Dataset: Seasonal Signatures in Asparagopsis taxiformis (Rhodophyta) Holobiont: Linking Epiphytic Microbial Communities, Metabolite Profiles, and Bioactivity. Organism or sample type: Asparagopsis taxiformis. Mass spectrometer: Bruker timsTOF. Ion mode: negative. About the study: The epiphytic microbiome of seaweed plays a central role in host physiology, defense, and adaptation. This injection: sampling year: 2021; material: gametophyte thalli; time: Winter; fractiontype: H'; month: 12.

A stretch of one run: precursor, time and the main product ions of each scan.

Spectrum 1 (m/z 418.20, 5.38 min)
126.90 29
149.07 23
163.09 55
190.10 100
252.75 36
254.75 71
418.20 62

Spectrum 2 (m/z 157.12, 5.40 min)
157.12 100

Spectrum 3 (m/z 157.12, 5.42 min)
157.12 100

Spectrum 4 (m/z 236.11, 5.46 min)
192.12 100
221.07 59

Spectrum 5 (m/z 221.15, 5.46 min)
205.12 29
221.15 100

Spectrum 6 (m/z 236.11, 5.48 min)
177.09 46
192.12 100

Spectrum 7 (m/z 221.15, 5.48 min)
138.91 23
156.94 22
221.16 100

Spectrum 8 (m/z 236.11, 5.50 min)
117.05 58
192.11 100

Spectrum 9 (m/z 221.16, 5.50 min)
220.15 31
221.14 42
221.15 100

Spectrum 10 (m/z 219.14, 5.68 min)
219.14 100

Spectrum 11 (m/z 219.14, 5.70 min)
126.91 16
219.14 100

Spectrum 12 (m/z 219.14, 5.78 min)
173.13 2
219.14 100

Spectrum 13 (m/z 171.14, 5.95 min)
171.14 100

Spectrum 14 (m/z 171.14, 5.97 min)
171.14 100

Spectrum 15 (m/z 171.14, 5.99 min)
171.14 100

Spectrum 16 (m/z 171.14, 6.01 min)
171.14 100

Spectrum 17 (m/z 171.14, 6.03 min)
171.14 100

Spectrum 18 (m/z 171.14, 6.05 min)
171.14 100

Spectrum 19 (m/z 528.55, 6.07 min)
252.75 100

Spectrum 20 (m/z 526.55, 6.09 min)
126.91 100

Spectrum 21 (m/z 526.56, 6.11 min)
101.02 74
126.90 100
250.75 83
254.75 72

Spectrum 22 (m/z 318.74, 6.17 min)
317.20 100
317.21 85

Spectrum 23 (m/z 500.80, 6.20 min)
240.75 17
250.75 66
252.75 100
344.91 25

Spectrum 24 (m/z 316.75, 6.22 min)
255.23 51
297.24 100
315.20 52

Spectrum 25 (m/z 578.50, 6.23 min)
126.90 7
242.83 6
252.75 80
254.75 100
320.74 5
321.75 5
322.74 11

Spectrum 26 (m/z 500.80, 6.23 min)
250.75 54
252.75 100
400.87 18

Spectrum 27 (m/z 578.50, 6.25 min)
242.83 9
252.75 55
254.75 100
322.74 9
323.74 5

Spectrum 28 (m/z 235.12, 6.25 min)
131.97 74
177.09 81
218.10 89
220.10 67
235.12 100

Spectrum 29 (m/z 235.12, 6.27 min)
149.09 26
177.09 29
207.14 27
220.10 35
235.12 100

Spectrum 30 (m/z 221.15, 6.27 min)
221.16 100

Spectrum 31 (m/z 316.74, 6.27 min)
126.91 100

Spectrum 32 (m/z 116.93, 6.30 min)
116.93 100

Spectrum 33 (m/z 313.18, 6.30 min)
313.18 100

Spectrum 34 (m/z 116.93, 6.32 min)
116.93 100

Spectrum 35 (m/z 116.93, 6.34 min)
116.93 100

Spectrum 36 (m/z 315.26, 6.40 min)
171.14 12
297.25 31
313.23 10
313.24 20
315.19 19
315.25 100

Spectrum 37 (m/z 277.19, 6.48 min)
277.18 100

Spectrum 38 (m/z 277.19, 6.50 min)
277.18 100

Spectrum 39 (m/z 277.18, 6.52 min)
277.18 100

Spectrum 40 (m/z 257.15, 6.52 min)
257.16 100

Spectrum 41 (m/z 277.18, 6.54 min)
205.16 7
277.18 100

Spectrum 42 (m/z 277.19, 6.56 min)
277.18 100

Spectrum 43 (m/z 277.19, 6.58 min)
277.18 100

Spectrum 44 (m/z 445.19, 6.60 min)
277.19 100

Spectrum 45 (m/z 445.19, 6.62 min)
126.91 44
175.00 48
277.19 100

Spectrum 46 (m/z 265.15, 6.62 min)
265.15 100

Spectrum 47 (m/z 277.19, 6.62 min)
184.66 7
277.19 100

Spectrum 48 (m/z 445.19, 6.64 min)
277.19 100
329.24 77

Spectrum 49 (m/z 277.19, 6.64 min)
277.18 100

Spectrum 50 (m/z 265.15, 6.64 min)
265.15 100

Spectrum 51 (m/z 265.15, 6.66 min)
265.15 100

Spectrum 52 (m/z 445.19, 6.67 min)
126.90 100

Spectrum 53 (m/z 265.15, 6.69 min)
140.63 3
247.79 5
265.15 100

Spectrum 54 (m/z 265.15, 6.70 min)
265.15 100

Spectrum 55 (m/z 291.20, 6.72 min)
232.06 9
291.20 100

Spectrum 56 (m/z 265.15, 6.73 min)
265.15 100

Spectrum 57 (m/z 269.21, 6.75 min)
225.22 24
269.21 100

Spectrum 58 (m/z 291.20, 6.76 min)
193.15 5
291.20 100

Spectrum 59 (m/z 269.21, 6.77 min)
206.91 11
269.21 100

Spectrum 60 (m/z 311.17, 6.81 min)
183.01 13
311.17 100

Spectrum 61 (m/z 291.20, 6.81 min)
291.20 100

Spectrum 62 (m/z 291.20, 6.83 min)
235.12 7
291.20 100

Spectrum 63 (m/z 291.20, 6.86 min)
291.20 100

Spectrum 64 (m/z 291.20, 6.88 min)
291.20 100

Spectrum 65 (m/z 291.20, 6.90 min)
291.20 100

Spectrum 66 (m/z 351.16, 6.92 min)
294.90 40
311.17 100
312.17 46
351.22 70

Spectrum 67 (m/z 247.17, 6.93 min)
175.15 100

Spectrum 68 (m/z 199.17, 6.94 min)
199.17 100

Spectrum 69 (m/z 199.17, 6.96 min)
181.16 5
199.17 100

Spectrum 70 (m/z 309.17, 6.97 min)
130.01 6
190.94 6
224.18 5
309.17 100

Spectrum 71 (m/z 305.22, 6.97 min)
118.53 12
305.20 16
305.22 100

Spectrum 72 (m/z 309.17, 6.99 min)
183.01 4
184.02 3
309.17 100

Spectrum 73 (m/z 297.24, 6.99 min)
236.17 30
297.24 100

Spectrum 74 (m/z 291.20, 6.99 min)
242.85 4
291.20 100

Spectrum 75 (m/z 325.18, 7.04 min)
325.18 100

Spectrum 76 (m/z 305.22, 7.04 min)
241.86 2
305.22 100

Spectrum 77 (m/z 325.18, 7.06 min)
197.03 13
325.18 100

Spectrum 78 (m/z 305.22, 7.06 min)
280.88 2
305.22 100

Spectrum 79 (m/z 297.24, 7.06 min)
279.23 13
297.24 100

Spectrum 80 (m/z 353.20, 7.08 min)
291.20 14
353.20 100

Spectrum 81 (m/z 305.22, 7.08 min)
280.11 3
305.22 100

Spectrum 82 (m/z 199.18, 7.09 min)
147.28 3
181.16 4
199.17 100

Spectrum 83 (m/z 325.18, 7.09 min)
325.18 100

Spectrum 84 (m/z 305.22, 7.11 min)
219.09 5
305.22 100

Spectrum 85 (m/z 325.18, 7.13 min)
183.01 8
325.15 2
325.19 100

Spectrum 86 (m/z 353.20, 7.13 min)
291.20 14
353.18 17
353.20 100

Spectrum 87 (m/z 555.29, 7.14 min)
225.01 3
554.98 5
555.28 100

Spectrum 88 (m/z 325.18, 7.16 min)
183.01 12
325.15 1
325.18 100
325.21 1

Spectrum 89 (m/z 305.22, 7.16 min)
188.94 2
219.09 3
305.22 100

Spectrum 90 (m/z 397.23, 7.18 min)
262.22 8
397.23 100

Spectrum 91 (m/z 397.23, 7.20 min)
397.23 100

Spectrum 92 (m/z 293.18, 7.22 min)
220.15 9
293.18 100

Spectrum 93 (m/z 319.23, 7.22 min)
318.21 6
319.23 100

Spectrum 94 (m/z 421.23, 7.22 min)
421.22 100

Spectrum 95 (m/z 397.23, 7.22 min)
185.01 17
397.23 100

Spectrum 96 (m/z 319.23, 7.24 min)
276.17 3
319.23 100

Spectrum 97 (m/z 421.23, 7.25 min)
227.13 35
319.23 35
325.19 25
339.20 31
421.23 100

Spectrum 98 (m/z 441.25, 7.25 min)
294.16 18
365.17 19
441.25 100

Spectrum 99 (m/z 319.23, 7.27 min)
220.07 2
259.24 2
319.23 100

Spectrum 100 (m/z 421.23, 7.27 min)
325.18 49
421.22 100
